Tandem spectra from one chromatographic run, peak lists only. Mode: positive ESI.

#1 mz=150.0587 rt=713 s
77.040 44
105.033 999
106.037 354
107.038 126
122.020 52
126.969 44
140.043 89
140.952 74
150.061 817

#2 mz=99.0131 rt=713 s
80.975 408
86.012 304
87.006 999
90.946 243
96.012 539

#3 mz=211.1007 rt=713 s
105.033 552
106.037 29
149.060 999
150.063 234
163.020 29
169.923 37
181.952 33
184.115 34
188.924 26
200.894 38

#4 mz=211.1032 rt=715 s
80.946 26
84.961 33
90.064 35
105.034 700
106.031 37
137.100 32
149.061 999
150.062 138
187.928 33
204.949 26

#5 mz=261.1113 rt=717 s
139.068 37
169.999 49
196.068 30
197.923 49
218.018 35
234.144 42
237.022 27
261.113 999

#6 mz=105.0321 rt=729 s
77.036 107
95.049 116
105.033 999

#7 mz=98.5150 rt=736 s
87.003 612
90.950 84
96.010 999
97.011 105

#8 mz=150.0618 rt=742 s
88.013 80
90.946 69
105.034 999
106.037 141
131.999 69
150.063 679

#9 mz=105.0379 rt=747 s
77.040 999
95.049 304

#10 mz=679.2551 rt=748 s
336.667 66
337.104 628
338.110 90
365.139 999
366.108 74
366.134 208
367.121 65
482.798 72
485.076 59
658.652 59

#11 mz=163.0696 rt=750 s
105.032 999
106.039 182
107.969 55
115.969 112
139.979 97

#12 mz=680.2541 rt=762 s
337.104 384
338.106 163
365.139 999
366.141 180
367.138 30
477.768 31
481.525 38
485.079 36
554.750 31
636.765 30

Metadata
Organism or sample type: Homo sapiens
Acquired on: maXis
Material: feces
Dataset: Danone fermentation study
